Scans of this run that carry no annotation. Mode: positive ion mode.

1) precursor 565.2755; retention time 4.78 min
558.5635 433
537.2275 337
536.3120 388
536.2277 974
518.2115 534
486.2819 318
478.0576 465
449.1915 318
443.0594 401
432.2018 312
431.1763 433
423.1761 331
398.0115 420
393.2140 337
391.2354 356
384.2434 541
371.1834 331
364.2013 318
351.2194 999
313.1205 350
295.1923 312
278.1880 331
277.1788 496
258.0330 331
187.1022 414
186.0149 363
161.0975 401
155.0600 452

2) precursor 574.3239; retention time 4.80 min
556.3117 132
530.8049 68
513.2134 69
492.9977 91
481.9995 96
448.3913 81
446.8587 88
419.8463 85
403.0780 69
396.4806 76
388.8890 89
380.2214 91
351.7335 78
338.9489 71
294.1402 89
284.0501 69
277.1164 86
261.1400 82
255.0654 99
223.1316 91
223.0899 72
219.9502 73
185.0782 72
184.0729 999
127.0751 66
123.0778 73
117.0552 71
104.1057 155

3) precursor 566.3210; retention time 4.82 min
548.3114 299
534.7874 174
477.3181 174
465.1957 130
443.2729 166
415.0724 151
409.7900 138
406.2335 148
403.2016 195
401.1024 169
395.0986 133
331.1533 130
293.1749 151
277.1787 239
264.1329 135
259.0985 148
258.1064 255
249.2002 161
223.1077 138
219.0184 130
214.0723 190
198.0961 169
191.1142 133
185.0749 133
184.0735 999
182.0355 169
125.0061 166
104.1063 533

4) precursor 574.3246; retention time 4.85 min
574.3315 98
556.3130 98
510.1927 98
481.2395 109
480.9471 101
441.1932 107
426.0880 111
418.1883 122
399.0168 133
396.1647 122
384.1509 109
380.8270 154
351.1814 101
330.9833 118
328.7531 113
323.1409 120
322.1793 94
307.2323 103
236.1740 113
232.1390 116
223.0867 105
211.1299 113
191.0702 122
185.0746 143
184.0712 999
170.9745 113
169.1293 107
104.1082 175

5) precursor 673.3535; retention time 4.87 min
562.0923 120
459.8461 128
458.0295 130
454.2555 118
403.0181 145
350.2455 229
349.2369 999
331.2225 145
329.2152 132
311.1671 136
302.2159 138
258.1962 171
257.1948 419
251.1773 122
241.2073 128
239.1801 299
231.1395 118
230.1935 128
215.1773 190
213.1651 124
211.1371 136
197.1283 213
189.1245 124
183.1163 128
173.1421 122
159.1145 186
111.1187 122
109.1024 124

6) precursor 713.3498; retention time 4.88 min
711.3135 999
710.4335 200
710.3005 500
709.3090 322
644.2445 461
592.7866 278
574.2547 355
537.5247 216
537.1279 205
536.1644 255
506.4996 216
491.8139 244
487.0941 366
476.1579 377
471.1122 255
461.2124 239
453.1276 294
417.1834 233
391.2433 266
370.4475 405
349.2408 222
345.0360 228
310.2009 272
265.1333 250
258.0840 305
239.0638 200
161.0949 339
104.1024 327

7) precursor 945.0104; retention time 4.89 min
943.4230 484
941.2910 363
926.2943 500
906.2225 409
866.1820 484
862.8876 257
857.3720 560
849.6973 303
849.2855 802
827.3495 378
797.6541 636
789.6983 439
788.8261 500
784.6619 409
780.1195 575
778.6694 515
715.7372 560
684.3357 500
629.7189 530
596.3484 999
591.1354 530
529.1508 666
511.7760 636
467.2584 817
380.1902 560
299.1685 787
133.9773 469
123.9403 590

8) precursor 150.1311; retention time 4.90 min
150.1282 145
148.1172 57
136.1065 228
135.1047 999
134.0974 585
122.1061 45
120.0815 165
94.0633 47

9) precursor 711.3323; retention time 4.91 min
709.3494 999
709.3106 930
697.9546 584
626.9210 515
607.4268 564
597.7540 515
595.5373 584
594.0327 415
537.1696 633
536.6024 524
525.7550 554
518.4294 633
456.2469 435
419.2022 594
410.9553 425
368.1912 445
356.6550 554
349.0625 445
310.1344 594
293.1273 475
277.1429 574
258.2025 406
258.1161 682
255.0876 465
242.0858 475
195.1327 564
144.0825 584
110.0680 515

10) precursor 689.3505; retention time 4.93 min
589.4629 253
525.2626 183
507.5845 195
451.1983 180
390.2286 204
367.2335 192
366.2379 311
365.2315 719
349.2002 183
348.2308 414
347.2217 999
346.2186 198
274.1956 189
273.1800 210
255.1275 375
254.1795 189
212.1381 329
211.1317 411
189.1279 515
178.1046 250
173.1517 207
172.1240 219
163.0780 341
159.0731 180
145.0996 189
137.0945 180
132.0975 228
107.9665 186

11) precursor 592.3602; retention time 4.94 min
576.3485 395
478.8546 201
477.8970 229
474.1715 201
448.8510 249
436.1498 272
435.2152 201
409.1541 190
399.1919 221
391.0078 186
386.2133 225
377.2330 312
365.1617 249
348.4160 225
321.1550 186
311.0675 257
308.0807 194
259.0603 186
252.1434 194
247.0906 229
239.1809 182
237.1109 198
184.0766 213
178.1126 213
169.0232 182
132.0998 434
123.0734 198
104.1078 999

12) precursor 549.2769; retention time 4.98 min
549.2722 999
405.2578 143
402.7896 159
395.4875 164
387.2021 111
371.8772 104
349.1251 136
344.1600 120
333.1732 154
331.1927 127
324.1106 109
323.1426 125
313.1799 129
307.1480 114
287.9673 107
284.9526 123
283.0945 136
281.1024 107
269.0673 118
263.0566 148
233.1099 139
165.0849 114
158.9674 127
155.0697 143
139.1117 120
129.1065 125
107.9671 111
95.0110 166

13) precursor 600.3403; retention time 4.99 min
598.2883 137
583.3220 142
582.3198 132
569.2241 132
495.7713 148
463.2356 134
457.4499 175
451.4806 177
427.9008 185
417.3130 164
407.8701 183
401.8196 134
397.6855 191
376.1763 180
311.9309 145
299.1475 126
293.0417 129
277.1126 153
253.1425 140
239.0850 172
227.0815 153
221.0788 153
217.1460 134
211.0890 137
193.0502 185
184.0721 999
107.9650 148
104.1063 180

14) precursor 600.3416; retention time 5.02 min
582.3148 143
577.0667 65
564.2913 85
542.2552 74
533.9547 71
529.4988 70
451.2698 65
449.0699 67
437.8593 62
405.1982 86
388.1553 62
343.1386 61
327.2320 76
312.1212 62
307.1136 69
263.1635 80
237.1118 64
223.1315 68
213.1269 62
209.1277 70
186.0203 70
184.0740 999
170.1037 74
149.0989 63
140.0783 74
125.0106 89
107.0861 154
104.1078 155

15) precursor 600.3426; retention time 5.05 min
597.3209 86
439.0554 95
429.1167 88
424.3274 86
413.0437 119
365.3517 106
352.8840 92
344.0757 106
299.1238 103
285.1714 95
278.1941 97
273.1584 110
258.2024 90
257.2153 108
256.1344 94
229.1769 140
214.9962 104
209.0241 95
202.1899 88
190.0592 110
185.0793 110
184.0733 999
179.0753 103
157.0938 94
147.0840 94
137.1005 95
104.1080 290
97.0305 108

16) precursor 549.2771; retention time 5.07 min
547.2571 999
496.4191 447
439.1724 490
408.1761 366
395.9892 447
395.4785 484
393.1863 372
391.9876 323
377.1578 422
373.1606 323
367.1378 391
365.9262 409
365.3782 335
359.1351 329
358.1523 403
357.1360 354
333.1627 354
318.8478 329
311.0567 316
296.9355 354
295.1956 366
276.1497 422
252.0673 459
237.0740 335
187.1484 422
185.0444 329
132.0974 323
105.0671 403

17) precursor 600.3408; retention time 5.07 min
413.2620 84
411.2497 83
407.8264 71
406.9868 71
406.2725 69
404.3053 79
397.1543 71
393.1350 77
364.2416 73
333.0464 96
293.1715 83
257.2062 304
253.1048 68
241.1329 80
240.0988 72
239.0861 68
226.1381 71
192.1473 73
185.0889 121
184.0737 999
159.0730 67
158.9601 77
155.1021 85
151.1104 68
135.0437 88
121.0658 87
105.0671 83
104.1063 136

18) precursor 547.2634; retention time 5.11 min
532.2410 311
461.1271 259
441.1681 272
418.9537 272
387.2233 386
386.2210 333
385.2134 469
385.2000 364
359.1299 570
313.1734 254
283.1198 482
282.9410 276
282.1095 999
275.0034 285
211.0951 245
202.1814 263
187.1512 289
185.0417 438
182.0409 280
179.0034 263
177.1232 294
169.0930 259
163.1119 285
147.0840 280
141.0859 245
133.1104 259
132.1043 263
113.9688 259

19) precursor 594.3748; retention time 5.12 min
592.3456 389
576.3606 224
558.8788 184
557.2475 168
485.2600 174
463.7719 171
461.0117 190
457.2719 156
442.2457 174
438.1635 199
431.2549 255
393.2180 233
392.9063 159
388.2378 162
379.2480 193
378.1287 243
347.1910 212
347.0798 209
317.1091 184
305.2159 212
296.1574 156
277.0369 152
181.0844 159
135.0021 209
133.1104 190
132.1023 809
105.1115 339
104.1085 999

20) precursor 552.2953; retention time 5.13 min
550.2692 999
550.1949 116
549.2695 970
537.1852 184
534.3432 156
515.3391 112
469.1360 137
463.2453 114
441.1722 120
425.1272 123
424.4791 127
381.1733 123
371.2065 142
361.1453 114
359.1390 190
346.1424 127
333.1519 131
324.1935 127
247.0592 173
240.9198 135
235.0926 114
208.0155 123
203.0284 112
201.0426 137
149.0965 114
135.0646 154
115.0720 118
104.1054 127

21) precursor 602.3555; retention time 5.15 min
602.3568 193
565.3150 115
542.2141 134
523.0211 124
492.3795 180
485.3744 147
448.9607 120
447.2377 115
445.0896 129
438.2264 145
340.1006 157
328.2411 113
319.2641 180
297.1379 138
289.2324 161
279.1146 122
266.9254 115
257.2107 127
249.1848 140
223.1555 120
186.0178 134
185.0744 131
184.0735 999
183.1695 120
167.1501 124
123.0827 129
121.0966 147
104.1079 474

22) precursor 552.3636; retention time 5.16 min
552.3599 896
550.2725 278
549.2662 347
549.0150 163
535.3428 570
534.3374 377
461.2557 166
454.9516 172
439.0267 181
376.8453 244
365.3596 175
359.1665 175
306.1695 202
285.1448 172
271.9594 181
262.1220 160
259.1277 232
259.0764 184
241.0621 193
236.1513 208
226.0396 220
225.1518 187
184.0744 287
132.1052 269
119.0881 205
115.9576 238
105.1101 160
104.1071 999

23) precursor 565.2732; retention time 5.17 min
563.3720 118
548.2539 93
503.2494 76
458.9463 85
441.1801 184
440.1654 338
439.1559 999
431.1189 76
429.1625 76
428.9811 70
427.1598 224
414.8459 85
409.1865 72
377.2627 73
358.1235 72
357.1159 70
356.9974 119
324.1508 72
305.1014 70
287.1209 79
277.1054 142
263.0831 78
261.0955 78
259.0706 86
252.9057 102
195.1051 95
177.0836 82
175.0792 80

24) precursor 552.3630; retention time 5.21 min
550.2717 188
549.2630 519
536.3452 201
536.2747 191
535.3430 497
534.3431 999
423.8025 154
414.2427 142
406.0437 140
396.8488 157
396.3336 181
384.3495 149
361.2168 152
349.0212 142
282.1446 144
271.9947 144
260.9083 176
252.1462 147
234.1291 213
227.1266 142
221.1233 142
184.0751 367
158.1105 137
132.1035 754
122.1038 147
115.0399 169
105.1119 157
104.1083 595

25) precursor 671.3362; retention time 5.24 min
671.3278 999
669.5991 42
669.3043 62
609.2917 36
541.3146 37
525.3030 41
524.2134 36
521.9741 42
515.4382 43
509.2721 63
505.0628 38
490.9095 38
432.1892 37
427.1317 52
392.2161 40
376.1960 42
349.2184 34
345.6758 44
345.1543 51
344.1538 55
329.9664 34
315.1062 46
313.1380 40
296.1538 35
265.1754 44
255.9973 36
182.0865 34
107.9693 45

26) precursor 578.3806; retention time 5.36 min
575.2766 378
563.3766 268
562.3668 348
561.3710 472
560.3583 691
532.7187 343
523.2573 348
470.2575 288
467.2103 278
448.5347 288
439.8065 278
436.0749 273
413.3958 333
410.9836 268
392.2637 348
357.1493 283
356.6588 353
349.1927 328
341.1766 283
331.1028 333
234.1294 298
217.1670 268
212.0620 293
178.1062 278
175.1160 283
132.1036 313
131.0882 318
104.1078 999

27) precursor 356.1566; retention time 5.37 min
331.2209 120
313.1491 324
311.0603 430
293.0558 341
279.0412 105
275.1243 999
275.0416 95
266.1181 137
261.0285 193
237.0622 198
228.0575 297
219.0540 142
203.0227 98
194.0958 292
191.0380 123
182.0325 133
177.0113 118
173.0087 127
166.0864 98
158.9979 205
157.0364 158
156.0366 524
155.0260 219
149.0528 149
147.0311 293
131.0861 120
127.0386 106
105.0691 369

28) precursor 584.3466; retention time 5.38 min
567.3233 59
566.3192 194
549.3214 41
548.3228 54
258.1144 72
185.0764 82
184.0739 999
124.9976 69
104.1068 228

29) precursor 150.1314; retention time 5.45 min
150.1277 161
136.1072 103
135.1048 999
134.0968 721
121.0833 55
120.0800 276
107.0737 59

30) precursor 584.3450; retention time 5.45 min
582.3145 119
568.3425 57
566.3331 111
564.3076 84
548.3176 40
488.8747 42
461.2082 40
327.2306 41
258.1058 60
224.1434 43
189.1248 63
185.0784 59
184.0740 999
175.0688 43
172.9604 40
125.0004 72
105.1129 45
104.1074 445

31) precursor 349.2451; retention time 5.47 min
257.1897 450
239.1851 518
215.1779 999
197.1355 385
175.1474 438
173.1344 887
173.0970 509
171.1193 527
163.1500 363
161.1326 540
159.1151 375
159.0828 363
157.0984 431
155.0900 391
147.1157 450
145.1003 608
143.0857 348
135.1178 416
133.1013 819
133.0352 648
131.0857 707
129.0692 531
121.1062 453
119.0855 552
115.0293 341
107.0871 459
105.0722 828
91.0542 394

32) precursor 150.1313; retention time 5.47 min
136.1061 87
135.1045 999
134.0967 552
121.0874 51
120.0810 301

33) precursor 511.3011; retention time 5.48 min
449.2512 292
393.8654 280
357.1601 446
278.2239 334
259.2027 542
257.1919 473
251.0974 277
241.1943 400
239.1791 419
215.1755 392
215.1479 292
213.1588 377
175.1481 346
175.1106 446
173.1329 999
172.1187 350
171.1179 526
163.1466 361
161.1340 684
159.1178 277
149.1321 519
145.1031 338
134.1017 419
133.1011 430
131.0861 515
121.1038 457
119.0859 607
105.0698 361

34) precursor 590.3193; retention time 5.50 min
497.1911 85
477.1922 92
468.2586 107
418.3015 96
418.2776 154
406.2992 208
405.2993 999
387.2940 139
385.2829 90
370.2791 89
349.2771 203
341.2023 89
337.2327 85
332.2652 168
331.2693 95
293.2125 129
291.2325 88
288.2042 83
277.2058 172
271.2094 85
211.1472 86
194.1581 83
185.1338 85
185.0720 90
184.0725 438
179.1433 139
175.1485 147
125.0217 90

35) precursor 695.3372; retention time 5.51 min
695.3314 999
655.7473 119
603.0940 91
587.2617 103
583.1310 115
562.8618 113
540.3989 115
535.2795 191
519.0007 113
503.6645 123
462.0338 97
458.2599 117
458.1364 149
446.2322 103
441.8708 113
425.2136 89
401.1944 123
400.2980 103
387.1721 127
363.2096 97
348.2303 89
329.1142 105
311.2571 109
259.2013 105
231.2092 115
221.1591 109
219.1011 101
133.0966 89

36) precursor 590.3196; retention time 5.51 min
588.3643 106
588.3165 85
503.2757 97
460.3627 91
450.0450 97
419.3002 87
407.3162 187
406.7343 105
406.3039 337
405.3040 380
400.8756 88
387.2896 140
349.2737 115
349.2263 102
277.1397 88
260.0533 143
239.1286 99
207.2098 87
203.1448 88
197.1311 120
185.0784 147
184.0737 999
173.0208 165
148.1165 87
133.1012 83
132.1032 179
129.0389 99
98.9841 105

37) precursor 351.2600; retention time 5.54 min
299.1815 254
259.2051 428
241.1942 271
214.1714 269
199.1534 348
177.1646 251
175.1487 671
173.1332 625
162.1366 279
161.1334 697
159.1183 423
149.1337 435
147.1168 966
145.1016 292
143.0873 418
135.1175 681
133.1033 735
131.0847 999
129.0702 722
121.1022 581
120.0936 300
119.0865 645
117.0714 336
107.0856 428
106.0753 282
105.0716 587
95.0867 648
91.0530 277

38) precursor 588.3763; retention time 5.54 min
588.3818 109
503.2760 93
485.2847 161
485.2429 97
405.3008 216
403.2062 87
401.2769 84
392.1733 88
376.1348 79
375.1243 87
357.1704 93
355.8064 86
353.0975 91
331.2573 109
323.1877 84
318.9513 80
253.1748 80
193.0838 80
186.0757 76
185.0759 139
184.0756 999
163.0790 87
161.0699 88
139.0792 98
137.0960 79
124.9951 80
107.0862 87
104.1117 102

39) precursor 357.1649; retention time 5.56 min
355.1888 160
348.1496 94
333.2438 81
315.1636 267
311.0674 271
294.0591 104
293.0548 665
276.1295 999
237.0605 181
235.0495 84
228.0569 432
219.0507 244
219.0160 103
204.1088 156
203.0236 112
201.0086 147
196.1099 82
195.1039 244
182.0353 112
177.0059 120
161.1326 114
158.9989 172
156.0379 244
149.0112 86
147.0312 78
133.1024 85
131.0012 201
119.0844 147

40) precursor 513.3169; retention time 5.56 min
351.2520 398
345.0623 254
295.1584 274
260.2129 498
259.2095 648
242.1968 314
241.1973 728
217.1947 358
213.1638 281
199.1482 424
184.0739 999
175.1480 678
171.1146 421
161.1335 618
159.1186 314
157.1011 461
156.0306 264
149.1323 398
148.1262 317
147.1159 304
145.1006 665
135.1172 378
133.1037 748
131.0889 411
129.0714 307
121.1030 421
119.0861 548
105.0687 348

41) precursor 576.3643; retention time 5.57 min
561.3604 142
560.3682 198
528.9775 170
509.3010 137
478.5369 142
461.2557 153
421.2138 176
387.2350 167
367.1841 153
337.1636 184
336.1667 159
298.9933 151
292.1539 151
291.1479 170
276.1335 181
251.0544 134
228.0638 156
216.1009 145
213.0516 151
195.1078 156
181.0784 134
175.9572 151
161.1280 153
132.1044 530
132.0426 167
110.9783 159
105.1080 148
104.1075 999

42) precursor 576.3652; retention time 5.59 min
560.3586 125
511.2001 85
509.2986 147
509.2649 134
480.1661 144
445.1984 91
437.1352 129
405.1983 154
403.8974 97
399.9634 83
369.6513 105
349.1926 91
339.2054 91
330.9688 107
309.0663 100
274.1032 107
211.0865 95
184.0846 105
178.1098 90
173.1333 144
171.0603 107
163.0789 88
134.0373 85
132.1491 83
132.1034 361
131.0838 91
105.1090 98
104.1074 999

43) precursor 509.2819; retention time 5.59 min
480.9907 323
451.2657 278
420.1603 254
417.2361 254
414.8496 244
401.9998 268
398.8180 303
359.2153 318
357.1663 244
349.2670 318
347.0427 353
314.3826 244
306.1518 363
294.0582 328
277.1826 254
259.0826 234
257.1865 323
252.1211 239
249.1124 254
245.1142 293
236.1434 328
209.0500 338
203.0533 999
180.1001 234
159.0253 308
156.0380 542
149.0990 239
136.1259 239

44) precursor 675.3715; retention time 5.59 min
673.3441 999
621.8334 128
619.2604 112
548.2314 122
511.1911 116
502.9543 100
385.1852 106
377.1580 110
309.1363 104
293.0523 104
277.2124 122
259.2063 243
253.1049 104
241.1935 512
239.1851 106
231.1818 144
215.1860 132
178.1736 126
177.1311 104
175.1531 241
171.1202 112
164.1123 110
163.0634 201
161.1340 231
135.1159 122
123.1375 116
109.1014 136
106.0527 124

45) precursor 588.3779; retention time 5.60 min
585.3017 51
570.3607 119
561.6951 43
504.2710 74
503.2725 134
485.2653 170
417.7933 42
406.3098 112
405.2983 298
395.4783 42
351.1028 44
349.2840 44
331.2617 126
324.1754 60
319.2195 65
283.1785 41
260.0517 41
258.1115 52
247.1936 41
203.1445 40
185.0728 63
184.0732 999
179.1417 41
175.1462 61
174.1375 42
173.0198 77
135.0853 45
104.1063 372

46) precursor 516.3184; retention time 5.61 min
498.3012 64
456.1998 42
351.1811 48
266.1257 47
192.1472 53
185.0764 121
184.1223 43
184.0733 999
163.0178 43
147.1177 48
135.0066 47
105.1111 45
104.1064 332

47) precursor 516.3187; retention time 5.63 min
501.2595 70
499.3143 58
498.3101 119
478.3448 65
441.9248 70
437.1974 64
425.2296 59
403.1257 67
397.9440 65
356.2115 64
349.7096 71
348.9917 63
333.2354 75
305.9602 61
289.1678 73
259.1120 63
248.1740 64
211.0979 59
193.1583 63
185.0743 58
184.0736 999
175.1501 61
160.1189 64
139.0015 63
124.9994 102
121.1009 77
105.1100 60
104.1077 225

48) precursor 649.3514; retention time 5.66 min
649.3472 999
643.2099 58
607.2897 85
569.3297 56
523.8176 71
513.0964 81
511.8079 71
510.2648 61
483.1713 54
455.3080 77
451.2363 57
444.2292 77
437.2032 187
397.0833 73
396.8533 54
378.2411 53
350.9130 53
349.1761 58
343.0393 81
336.0935 66
315.8452 62
271.1001 79
258.2025 65
249.1156 57
179.1046 56
167.0625 67
143.0833 86
109.0993 56

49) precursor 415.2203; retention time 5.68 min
371.1870 49
353.1530 51
351.3489 69
349.2742 58
298.9344 81
223.0006 53
222.9204 52
219.9176 55
219.0508 58
213.1675 56
205.0523 58
189.1356 49
167.9665 58
156.0898 51
135.0826 210
133.0660 119
129.0520 52
123.0844 55
121.0899 61
120.0888 71
119.0855 999
117.0681 54
113.0655 49
109.0265 50
108.0934 70
107.0861 138
103.0532 97
93.0687 48

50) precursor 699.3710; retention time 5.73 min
697.3359 743
634.2118 602
633.1776 666
570.2892 730
553.2521 819
545.1324 602
544.2871 679
536.1185 666
533.2654 615
530.7453 999
515.2740 846
464.8698 653
445.7950 756
442.1593 704
437.2055 615
433.1333 846
357.2080 640
343.1608 679
332.1537 628
325.1295 704
275.1256 730
249.1124 628
223.0364 628
221.1176 628
211.1356 704
171.1150 576
146.1033 846
119.0901 692

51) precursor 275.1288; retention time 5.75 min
263.0465 162
253.9478 190
231.0941 179
220.1066 216
215.1670 170
203.0199 258
198.9150 170
191.0251 272
179.0806 182
177.0120 270
170.9614 185
166.0813 159
158.0331 173
157.1038 185
156.0361 193
147.0301 360
138.0249 204
132.0860 193
131.0861 244
131.0013 999
124.0312 247
119.0901 165
118.0326 221
112.9886 219
109.1025 170
105.0710 170
99.0464 207
95.0801 165

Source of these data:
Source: Acropora yongei
Instrument: maXis
Preparation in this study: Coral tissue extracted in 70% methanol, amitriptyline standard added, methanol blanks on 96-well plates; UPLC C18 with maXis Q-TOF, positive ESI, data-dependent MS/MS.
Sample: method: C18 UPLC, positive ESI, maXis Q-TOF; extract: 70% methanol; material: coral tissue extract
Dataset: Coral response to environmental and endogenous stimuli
